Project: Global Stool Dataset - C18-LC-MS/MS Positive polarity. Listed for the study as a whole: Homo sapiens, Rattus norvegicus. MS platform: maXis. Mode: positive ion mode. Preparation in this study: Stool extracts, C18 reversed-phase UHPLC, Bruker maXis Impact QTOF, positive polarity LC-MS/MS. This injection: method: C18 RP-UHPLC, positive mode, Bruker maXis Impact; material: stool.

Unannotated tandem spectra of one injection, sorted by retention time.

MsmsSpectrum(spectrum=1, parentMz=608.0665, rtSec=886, moz=np.array([603.3813,583.3737,563.3509,525.3279,506.3166,505.3099,503.2941,496.8014,496.3055,467.7928,467.2834,458.2829,448.2819,447.2736,438.7670,438.2653,409.2505,408.2397,389.2328,380.7278,380.2292,371.2216,351.2058,331.1931,313.1831,215.1354,186.1146,157.1168,157.0952,117.0845]), rel=np.array([27.2,24.5,72.8,35.2,34.4,66.5,39.3,31.5,26.3,24.6,30.4,29.3,27.4,100.0,27.5,37.8,60.8,25.4,80.0,26.1,33.8,33.8,50.0,35.8,24.0,26.9,24.5,37.9,26.4,38.8]))

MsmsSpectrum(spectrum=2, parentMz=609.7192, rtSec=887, moz=np.array([609.7192,563.3491,525.3326,505.3098,496.3042,467.7832,467.2858,466.2825,448.2715,447.2717,438.2713,429.2595,409.7520,409.2514,390.2401,389.2349,380.2258,379.2198,371.2220,331.1920,329.1775,313.1852,273.1512,244.1561,215.1341,197.1060,175.1226,157.1175,157.0943,117.0844]), rel=np.array([100.0,2.8,1.0,2.9,2.5,1.2,1.7,1.2,1.2,4.1,1.8,1.2,1.0,2.6,1.1,3.5,1.5,1.1,1.0,1.3,1.0,1.6,1.1,1.2,1.0,1.1,1.6,1.1,1.4,1.0]))

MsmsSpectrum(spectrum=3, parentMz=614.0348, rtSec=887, moz=np.array([611.3893,611.0682,610.8042,610.7145,610.3926,610.0349,595.2661,590.3750,568.3156,564.3643,563.3530,506.3082,451.0175,447.2597,405.1578,396.7043,389.2270,371.7216,329.1618,313.1830,307.0737,290.1462,261.1259,249.0428,247.0396,246.0449,210.8862,209.0245,203.0795,191.0066,183.0706,174.0617,164.0049,163.0543,156.0647,148.0697]), rel=np.array([19.2,24.7,14.8,100.0,72.2,27.0,16.5,15.0,21.7,16.5,12.9,16.5,12.9,19.8,15.0,13.5,28.5,15.2,16.9,21.1,14.1,13.3,19.2,17.9,23.6,14.3,14.6,19.2,14.8,19.8,22.2,15.6,13.5,13.9,13.1,14.3]))

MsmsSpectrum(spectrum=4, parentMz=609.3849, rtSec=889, moz=np.array([609.3851,564.3520,563.3511,525.8339,505.3084,496.3035,467.7872,467.2895,448.2768,447.2714,438.2697,429.2614,409.7453,409.2486,390.2350,389.2341,380.2264,371.2221,351.2020,331.1941,313.1835,233.1630,186.1156,175.1267,157.1156,157.0951,117.0839]), rel=np.array([100.0,1.0,3.2,1.1,2.5,1.3,1.1,1.5,1.5,4.9,2.3,1.2,1.4,2.0,1.2,4.3,2.0,1.2,1.5,1.9,1.4,1.0,1.1,1.0,1.0,1.6,1.6]))

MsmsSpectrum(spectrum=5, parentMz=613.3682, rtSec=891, moz=np.array([611.3958,611.0454,610.7225,610.6432,610.4788,610.3854,610.0509,609.9354,609.7185,609.3937,447.2676,174.0636]), rel=np.array([5.0,11.9,35.2,4.5,4.8,72.1,100.0,4.2,58.8,8.2,6.0,5.3]))

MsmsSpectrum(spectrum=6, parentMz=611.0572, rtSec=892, moz=np.array([609.3856]), rel=np.array([100.0]))

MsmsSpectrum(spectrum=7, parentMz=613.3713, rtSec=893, moz=np.array([611.0583,610.8400,610.7911,610.7186,610.3887,610.0505,609.7162,609.3840,563.3466,541.2485,505.3203,409.1760,389.2319,307.0750,249.0584]), rel=np.array([9.5,4.9,9.2,35.0,55.5,100.0,37.5,7.4,4.9,4.2,5.1,4.2,4.1,4.6,5.0]))

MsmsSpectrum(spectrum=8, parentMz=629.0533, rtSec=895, moz=np.array([629.0570,624.4617,610.7138,610.0438,609.7073,609.3873,608.6633,582.8593,574.3298,564.4614,563.3563,525.8068,521.2141,505.3031,493.2424,486.2309,448.2726,447.2664,438.2501,409.2419,389.2258,379.1945,345.1259,331.2024,301.1180,256.1378,218.9185,215.1295,203.0845]), rel=np.array([100.0,11.9,23.1,13.3,32.9,56.8,17.4,10.0,21.7,15.1,10.5,11.6,10.1,12.5,11.0,10.7,14.6,11.7,10.7,20.8,13.7,10.7,12.3,11.7,11.7,11.9,11.7,10.5,10.7]))

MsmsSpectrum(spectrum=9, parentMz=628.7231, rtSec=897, moz=np.array([628.7212,626.4919,626.4466,624.2551,617.1735,610.1373,609.7219,609.7050,609.3776,581.8156,574.3482,563.3431,554.3306,505.3024,467.7789,447.2711,409.7203,409.2457,380.7067,373.2255,302.1788,290.1406,262.1027,249.0279,115.0695]), rel=np.array([100.0,6.0,7.0,6.9,6.7,5.5,9.1,10.0,6.6,5.4,9.2,7.6,9.6,8.1,5.3,16.1,6.2,8.5,5.5,5.8,6.7,5.8,6.2,5.4,5.6]))

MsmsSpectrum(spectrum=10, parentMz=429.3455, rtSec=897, moz=np.array([429.3455,341.7565,295.9229,294.9527,289.1779,249.1534,235.0305,215.1319,205.1098,191.0904,187.1243,179.1040,179.0854,177.1912,177.0808,175.0966,171.0903,166.0899,165.0810,164.9815,164.0721,163.1000,162.0104,158.9561,149.0869,139.0703,137.0865,136.0821,133.0753,131.0834,122.0682,121.0695,116.9577,109.0979,107.0778,94.0673]), rel=np.array([22.4,10.3,11.8,11.3,12.6,10.8,11.0,17.4,20.2,20.6,11.0,13.5,11.3,10.6,17.4,11.8,10.3,17.4,100.0,10.5,43.2,19.6,14.2,19.4,10.3,26.3,10.1,16.5,10.6,13.8,10.5,10.8,10.1,12.0,12.6,10.3]))

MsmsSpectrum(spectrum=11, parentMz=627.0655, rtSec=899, moz=np.array([625.3198,624.3693,624.3224,623.7520,622.3716,621.3732,564.3373,561.3261,561.2847,525.3168,496.2849,487.2979,467.2810,447.2587,438.2642,409.2384,389.2182,380.2296,378.8619,342.1783,322.1782,313.1830,255.0353,244.1425,216.1366,175.1198]), rel=np.array([48.4,51.6,52.6,54.7,47.4,74.0,46.4,41.1,39.1,40.6,92.2,39.1,85.9,100.0,66.2,51.6,63.5,72.9,38.0,39.1,41.1,58.8,45.8,45.8,37.5,51.0]))

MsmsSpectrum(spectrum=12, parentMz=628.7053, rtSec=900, moz=np.array([628.7051,625.2552,621.3740,564.3196,563.3263,525.8053,525.2999,505.2870,503.2931,496.7924,496.2974,467.7823,458.2584,448.2531,447.2547,438.2527,409.2283,389.2198,380.7076,380.2133,351.1920,342.1871,322.1710,302.1745,244.1493,117.0826]), rel=np.array([100.0,2.5,3.2,2.4,7.1,2.2,3.3,3.5,2.4,4.9,3.6,2.4,2.5,2.2,5.2,4.1,5.1,5.4,2.7,2.4,3.6,2.6,2.8,3.1,2.1,2.6]))

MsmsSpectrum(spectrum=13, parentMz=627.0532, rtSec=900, moz=np.array([622.3713,603.3510,564.3326,563.3398,526.2960,506.2858,505.2866,503.2603,496.2906,467.7527,467.2636,447.2530,438.7494,438.2539,429.2532,409.7373,409.2264,389.2150,380.2118,371.2001,351.7035,331.1873,157.1077,157.0898,117.0816]), rel=np.array([62.8,39.6,40.8,89.8,42.0,44.1,69.8,37.5,49.4,43.7,39.6,89.0,48.6,72.3,51.4,43.3,68.6,100.0,63.7,38.0,51.4,39.2,46.9,76.3,51.0]))

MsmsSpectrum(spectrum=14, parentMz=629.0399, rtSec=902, moz=np.array([629.0405,625.4084,622.3699,621.3621,564.3301,563.3290,554.3419,505.2838,495.2757,447.2499,438.2469,437.2393,429.2442,410.2328,409.2361,390.2256,389.2166,380.2143,351.6977,342.1942,331.1857,255.1289,175.1171,117.0772]), rel=np.array([100.0,1.5,1.9,2.4,1.5,2.1,1.3,1.6,1.5,3.9,2.2,1.7,1.4,1.4,1.8,1.3,1.9,2.0,1.8,1.4,1.5,1.3,1.7,1.6]))

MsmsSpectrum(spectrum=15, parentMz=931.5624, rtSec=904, moz=np.array([931.5593,911.5133,854.7173,854.4942,853.5049,843.5908,826.7606,796.5063,796.4658,795.4794,789.5097,737.4340,680.4067,679.4069,628.7056,622.4516,622.3491,621.3458,564.3321,563.3263,563.1011,545.2997,538.4540,448.2612,360.7032,350.8834,331.1743,291.1915,226.9227,215.1236,186.0983,177.1017,175.1177,157.1062,117.0814]), rel=np.array([100.0,4.1,3.8,4.4,6.5,4.0,4.7,3.7,5.4,3.6,5.1,5.3,6.7,4.0,3.7,3.7,8.0,4.9,5.1,5.9,4.0,4.6,3.8,6.1,3.7,4.1,9.3,4.5,4.0,10.2,9.0,6.3,5.3,4.9,5.1]))

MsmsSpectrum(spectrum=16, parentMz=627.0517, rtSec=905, moz=np.array([621.3621,563.3232,561.3099,554.3248,525.8097,525.3011,506.2942,505.2909,503.2675,496.2789,467.7643,467.2624,448.2527,447.2518,438.7513,438.2482,409.7323,409.2308,400.2353,390.2274,389.2151,380.2123,331.1827,313.1717,175.1139,157.0873,117.0793]), rel=np.array([43.9,55.2,22.7,43.7,52.5,24.4,24.1,86.1,26.0,22.8,23.7,28.5,32.5,77.3,19.9,36.8,31.9,44.4,25.9,28.9,100.0,32.7,26.8,43.7,34.7,19.5,34.3]))

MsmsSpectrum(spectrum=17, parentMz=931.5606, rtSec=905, moz=np.array([931.5607,929.5752,924.1451,904.4165,899.6825,851.5056,834.7111,798.5147,795.4777,737.4405,679.4031,621.3701,565.3571,563.3193,561.2953,506.3102,505.2943,421.7953,418.7637,390.2175,389.2122,332.1801,302.1840,264.1619,255.1231,235.1488,234.1622,215.1269,186.1007,157.1075,157.0879,139.0693,117.0856,115.0654]), rel=np.array([100.0,4.2,6.6,3.9,3.8,4.4,4.3,3.7,4.2,7.3,5.6,4.7,3.7,5.6,4.6,5.0,5.3,4.7,4.9,3.6,9.0,4.2,3.7,4.3,3.7,4.1,3.7,5.5,4.5,9.2,4.1,5.5,4.7,5.5]))

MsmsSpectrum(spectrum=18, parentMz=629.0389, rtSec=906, moz=np.array([629.0387,621.3622,563.3281,554.8304,525.2999,506.2880,505.2876,496.2888,467.7618,467.2637,448.2633,447.2542,438.7489,438.2451,429.2463,409.2310,390.2139,389.2159,380.2067,371.2076,351.1956,331.1799,313.1706,175.1172,157.0923]), rel=np.array([100.0,3.0,1.5,1.0,1.5,1.2,2.6,1.1,1.0,2.1,1.9,4.2,1.7,1.3,0.9,2.2,1.1,2.8,2.6,1.1,1.0,1.7,1.3,2.4,1.5]))

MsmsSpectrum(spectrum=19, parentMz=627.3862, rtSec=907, moz=np.array([622.3621,621.3595,563.3183,506.2978,505.2896,496.2808,467.7611,467.2679,448.2568,447.2517,438.2448,409.7422,409.2292,390.2272,389.2158,380.2116,371.2095,351.6954,351.1936,331.1850,322.1728,313.1711,244.1439,186.1065,175.1154,157.0872,117.0809]), rel=np.array([27.1,60.3,39.2,19.0,50.8,36.3,20.8,23.9,25.1,56.8,33.2,22.4,100.0,32.4,67.6,37.0,39.6,25.1,38.7,18.9,30.7,24.2,21.4,22.0,39.2,25.1,29.1]))

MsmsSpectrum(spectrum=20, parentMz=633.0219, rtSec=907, moz=np.array([631.2640,630.7016,630.4470,630.3762,630.3137,630.0432,629.7070,629.6104,629.4452,629.3718,629.2557,629.0480,628.7032,622.3851,622.3536,609.3954,599.2542,563.3209,505.2872,481.1830,421.1739,390.2098,367.0985,365.1229,318.1454,307.0748,261.1083,249.0376,233.0977,206.9900,204.0735,203.0672,186.1076,181.1477,174.0570,117.0792]), rel=np.array([4.7,9.1,5.9,26.7,6.1,70.1,100.0,7.7,6.2,58.8,4.6,14.9,8.9,6.6,5.5,5.3,7.5,12.9,9.6,4.8,6.6,4.8,5.9,4.8,4.7,7.7,4.7,6.3,4.6,4.8,9.1,4.8,4.6,5.6,13.0,5.1]))

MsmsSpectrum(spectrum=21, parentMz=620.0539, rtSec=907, moz=np.array([612.3646,561.3098,554.8338,554.3231,525.8071,525.2994,524.3032,506.2955,505.2891,496.2784,495.2811,468.2710,467.7593,467.2673,466.2617,447.2510,438.2494,437.2432,409.7361,409.2310,390.2161,389.2126,380.7116,380.2160,379.2138,371.6977,371.2035,351.2011,351.1794,331.1769,291.2005,233.1534,215.1270,175.1190,117.0812,115.0637]), rel=np.array([30.5,48.8,32.5,39.2,29.3,98.3,26.1,27.6,58.9,42.6,28.6,30.3,52.4,55.4,26.9,100.0,58.4,27.1,41.1,39.9,35.0,65.0,32.0,49.3,29.3,29.6,31.3,25.9,42.4,27.6,29.3,52.2,27.1,53.0,36.7,28.3]))

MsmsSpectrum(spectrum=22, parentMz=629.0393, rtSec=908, moz=np.array([629.0399,622.3634,621.3616,563.3251,554.3237,505.2889,496.7798,496.2813,487.2902,467.7615,447.2524,438.7513,438.2470,409.7325,409.2309,390.2200,389.2155,380.7101,380.2111,371.2083,351.1918,331.1793,291.1912,175.1178,157.0940,117.0797]), rel=np.array([100.0,1.3,2.7,2.2,1.4,2.4,1.0,1.9,1.3,1.6,3.0,0.9,2.1,1.1,2.3,1.1,3.0,1.1,1.4,1.3,1.0,1.2,0.9,1.3,1.0,1.0]))

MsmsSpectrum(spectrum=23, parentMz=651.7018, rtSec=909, moz=np.array([650.0331,649.6948,649.3776,649.3275,648.6871,640.6981,640.3268,639.9990,630.3596,630.0340,629.8325,629.7107,629.4679,629.3760,629.0356,628.8746,628.7010,628.4011,610.7194,563.3459,545.3525,516.2983,409.2398,400.2180,395.2478,368.6617,319.1993,316.1455,295.1254,289.0752,262.1147,250.0854,232.0866,175.0496,174.0648,134.0777]), rel=np.array([13.5,15.4,15.5,7.2,10.7,8.4,7.1,7.5,8.6,22.8,10.6,38.5,8.5,46.0,100.0,6.5,65.3,7.1,9.0,6.5,7.1,6.4,6.5,6.3,6.8,6.8,6.6,6.5,7.9,6.6,8.6,6.8,6.9,7.9,7.2,6.5]))

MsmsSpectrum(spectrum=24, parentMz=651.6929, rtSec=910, moz=np.array([650.1706,650.0398,649.7025,649.0623,648.7276,648.3533,643.8810,633.4343,633.0329,630.8846,630.4351,630.3760,630.1706,630.0676,630.0248,629.7053,629.3674,629.1385,629.0397,628.7963,628.7027,602.3041,587.1518,558.2242,554.8106,542.2649,516.0404,513.7357,458.2577,398.1929,377.8582,339.1463,298.1410,258.0786,232.0984,231.0851]), rel=np.array([8.4,6.5,5.6,5.3,5.5,6.3,5.9,6.2,6.1,8.9,7.3,8.8,6.1,8.6,6.8,17.1,52.3,6.1,100.0,11.7,77.8,7.0,5.3,6.2,5.6,6.7,5.7,7.9,7.9,5.7,5.8,6.0,8.7,5.4,6.4,5.6]))

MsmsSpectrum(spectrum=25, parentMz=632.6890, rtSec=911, moz=np.array([630.3695,630.0391,629.7056,629.3719,629.0358]), rel=np.array([8.2,29.2,48.8,100.0,47.4]))

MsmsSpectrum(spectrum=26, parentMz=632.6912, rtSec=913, moz=np.array([630.7076,630.3785,630.0408,629.7881,629.7111,629.3747,629.0406,628.7048,203.0669]), rel=np.array([10.0,10.5,43.0,5.0,73.6,100.0,49.1,4.5,5.6]))

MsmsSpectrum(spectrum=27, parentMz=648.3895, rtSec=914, moz=np.array([648.3981,630.3528,629.6995,629.3642,629.0349,628.9762,628.7713,628.6997,628.3383,627.9796,627.5654,627.4716,626.4331,623.9217,623.1772,613.3323,591.3132,564.3058,561.3021,525.2993,496.7917,486.7289,439.2205,411.3185,408.7184,306.0534,293.0470,251.1623,234.1053,219.1020,203.0801,174.0549,157.1006,145.0370]), rel=np.array([34.8,10.6,20.2,25.7,36.9,14.6,15.1,100.0,11.2,9.8,11.5,13.6,10.4,11.2,11.5,10.0,11.3,10.4,10.2,11.9,15.1,13.4,10.2,14.2,10.4,10.0,11.5,11.2,14.4,11.5,10.6,12.9,11.3,15.3]))

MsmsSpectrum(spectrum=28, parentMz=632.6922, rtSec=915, moz=np.array([630.7042,630.3750,630.2845,630.1346,630.0437,629.8560,629.7115,629.3741,629.2831,629.2456,629.0402,628.7108,623.8116,523.2117,506.2939,464.1985,447.2561,249.0443,247.0177,191.0007,160.9586]), rel=np.array([6.2,17.2,5.0,5.0,40.9,5.0,88.3,100.0,4.1,6.0,50.4,16.3,4.0,4.2,4.1,4.2,4.6,5.3,4.3,7.0,4.4]))

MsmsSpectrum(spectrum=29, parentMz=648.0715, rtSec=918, moz=np.array([648.0669,645.4626,629.3997,629.0468,628.9830,628.7347,620.3723,564.3442,562.8188,554.8497,525.3456,524.3101,505.3049,467.7810,467.2844,445.2414,438.7704,409.7370,371.2210,336.1892,330.9760,315.1785,313.1879,291.1236,238.1048,233.1529,221.1026,158.1189,157.0983,117.0822]), rel=np.array([100.0,8.4,11.1,16.5,6.0,21.4,6.9,8.1,6.4,5.7,5.7,5.8,7.4,6.7,8.4,6.6,5.9,5.7,8.7,5.8,5.7,9.0,5.5,6.7,5.8,6.0,5.7,6.1,5.7,7.2]))

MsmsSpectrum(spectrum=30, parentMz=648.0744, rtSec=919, moz=np.array([648.0726,643.6387,629.7183,629.4517,629.4042,629.1213,629.0682,628.7261,621.3899,603.3654,583.3488,526.7992,525.8370,520.2366,505.3044,468.2694,467.2772,447.2723,438.2724,409.2445,371.7543,313.6980,313.1780,243.9437,98.9844]), rel=np.array([100.0,5.5,7.3,5.2,4.6,4.2,6.4,5.1,13.5,6.7,4.5,4.4,4.5,4.8,5.9,5.6,6.2,6.1,8.7,4.3,4.8,5.9,8.4,4.7,4.7]))

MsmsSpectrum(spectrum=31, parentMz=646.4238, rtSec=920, moz=np.array([629.3969,626.1448,622.3874,621.3762,620.3638,583.0732,506.3119,505.3107,487.3003,447.2599,438.2670,429.7643,409.2420,389.2341,371.7272,371.2101,329.1675,321.6664,186.1151,157.0911,139.0699]), rel=np.array([72.2,52.1,46.8,61.5,45.6,48.5,51.5,74.0,52.1,100.0,97.7,58.0,64.5,66.3,46.1,72.2,61.5,45.6,73.4,89.4,44.4]))

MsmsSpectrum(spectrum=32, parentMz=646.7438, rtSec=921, moz=np.array([621.3723,612.3749,574.8582,563.3235,525.8309,505.2856,496.2813,467.2738,447.2634,438.7432,438.2538,409.2332,389.2204,380.7311,371.2206,350.6890,331.1858,322.1879,313.1767,255.1291,244.1598,233.1580,215.1254]), rel=np.array([58.5,46.8,35.0,52.4,44.7,43.5,43.9,66.7,100.0,39.0,69.5,73.2,73.2,52.1,45.5,52.1,39.0,37.4,42.3,42.3,37.0,43.9,45.5]))

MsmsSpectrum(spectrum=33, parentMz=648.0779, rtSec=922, moz=np.array([648.0789,629.4128,629.0565,628.7866,628.7253,622.4041,621.3884,563.3455,525.3195,505.3077,496.3101,495.2982,467.7772,467.2885,447.2711,438.2662,429.2659,409.7560,409.2373,389.2311,380.7312,380.2292,371.2267,351.2074,331.2032,322.1945,313.1823,186.1145,157.0935,117.0845]), rel=np.array([100.0,1.7,1.9,1.6,2.3,1.8,2.2,2.4,1.8,3.5,1.7,1.6,1.7,2.6,6.9,4.0,2.9,2.7,1.8,5.1,2.1,3.1,2.6,2.5,2.0,2.0,1.7,2.1,2.4,1.8]))

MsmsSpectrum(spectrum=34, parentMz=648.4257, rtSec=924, moz=np.array([648.4251,646.4839,629.0812,622.4042,621.3992,612.9109,583.3701,563.3663,525.3436,506.3247,505.3187,496.3224,467.8015,467.2958,447.2848,438.7853,438.2706,409.2512,389.2382,380.2379,351.2114,342.2046,331.1959,322.1981,233.1692,216.1220,215.1410,157.0952]), rel=np.array([100.0,1.4,1.3,1.7,2.7,1.3,1.4,3.0,2.7,1.5,2.1,3.0,1.4,2.7,3.3,2.8,2.1,1.7,3.5,3.6,1.6,2.0,1.7,1.3,1.5,1.6,1.3,1.6]))

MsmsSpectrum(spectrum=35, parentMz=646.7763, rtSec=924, moz=np.array([622.3979,621.4023,563.3627,506.3247,505.3221,503.3033,496.3188,467.7916,467.2891,458.7918,447.2799,445.2604,438.2734,437.2675,409.7612,409.2534,389.2393,380.7291,380.2350,371.2341,342.2024,322.1974,313.1876,233.1653,215.1477,117.0866]), rel=np.array([37.5,37.2,68.9,51.9,60.8,45.2,82.1,38.9,67.4,37.7,84.4,33.4,55.6,35.2,53.0,100.0,65.4,55.0,69.1,40.4,39.8,33.1,33.4,52.1,44.1,39.8]))

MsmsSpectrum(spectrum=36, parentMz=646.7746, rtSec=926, moz=np.array([622.4179,621.4044,563.3521,554.3566,525.3405,516.8376,505.3144,496.3114,467.2910,448.2780,447.2808,438.7764,438.2788,409.2509,389.2432,380.2431,371.2283,331.1979,322.1960,313.1937,233.1698,215.1334,175.1286,117.0875]), rel=np.array([37.7,76.9,43.8,35.0,26.6,27.6,46.7,41.1,27.8,32.7,85.1,51.4,63.2,56.5,100.0,47.6,45.8,36.3,28.0,43.5,44.3,30.0,45.8,70.0]))

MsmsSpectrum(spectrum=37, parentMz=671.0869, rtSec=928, moz=np.array([669.4259,669.3305,669.1745,669.0814,668.7512,668.4631,668.3865,668.0695,655.7501,655.6738,649.4326,649.3857,649.2460,649.1953,649.0928,648.7621,648.4200,648.3356,648.0907,647.7426,647.6801,647.4240,647.2874,629.0552,628.7308,623.0976,622.7463,602.7686,452.1937,438.2735,369.1935,298.1951,273.1682,191.0151,179.0708,173.0680]), rel=np.array([38.1,8.7,10.9,53.1,27.6,8.4,9.3,9.7,10.8,11.4,17.8,10.0,11.9,12.7,9.4,100.0,89.4,18.4,54.4,8.3,12.4,8.3,8.9,11.1,18.0,9.1,14.5,11.5,8.0,8.9,10.9,8.4,9.1,9.4,14.3,10.3]))

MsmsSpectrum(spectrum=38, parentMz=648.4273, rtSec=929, moz=np.array([648.4271,622.4009,621.3983,563.3597,554.3586,525.3336,505.3205,496.8217,496.3194,467.2941,447.2844,438.7786,438.2728,409.7567,409.2546,390.2454,389.2405,380.2365,351.2120,331.2003,313.1893,186.1192,175.1281,117.0890]), rel=np.array([100.0,1.0,1.5,1.2,0.9,1.4,1.3,0.9,0.9,1.9,2.7,1.1,1.9,1.2,2.4,1.0,2.3,1.2,1.0,1.7,1.5,0.9,1.1,0.8]))

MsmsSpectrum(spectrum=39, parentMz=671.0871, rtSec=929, moz=np.array([669.3940,669.0883,668.7432,668.6198,668.3997,667.2327,649.7910,649.7479,649.5775,649.4324,649.0889,648.9706,648.8797,648.7551,648.6394,648.5151,648.4278,648.2440,648.1672,648.0906,647.4800,643.3644,632.2653,623.0527,622.7451,621.4263,619.9902,590.9251,563.3698,505.3181,464.5264,461.1737,438.2905,437.2715,387.2023,66.0539]), rel=np.array([30.2,35.0,18.0,5.9,10.4,6.5,9.2,6.6,6.0,10.8,33.3,7.2,7.2,65.7,9.7,6.1,100.0,8.3,6.0,83.4,7.9,6.0,5.7,6.9,7.0,7.5,5.9,6.3,6.4,5.7,8.3,5.8,6.3,6.2,5.7,6.1]))

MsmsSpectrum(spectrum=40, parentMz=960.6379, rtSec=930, moz=np.array([960.6411,959.0721,958.5439,941.6268,922.9764,912.6130,911.6165,856.5928,815.5193,738.4721,736.4965,679.4554,629.2950,622.4009,621.4412,620.4109,603.4231,563.3829,448.2884,445.2382,392.4376,389.2433,331.2320,314.2360,273.1618,262.1190,241.2756,233.1630,215.1675,206.1381,186.1158,177.1212,157.1205,137.1071,115.0696,83.9594]), rel=np.array([100.0,10.9,22.0,11.4,10.9,10.4,11.7,13.7,14.5,11.1,11.4,13.5,16.8,14.5,13.7,10.4,14.5,10.6,10.6,13.2,15.0,14.8,12.4,16.3,14.0,17.9,10.4,14.5,10.1,16.1,12.4,16.8,22.0,18.7,13.2,23.8]))
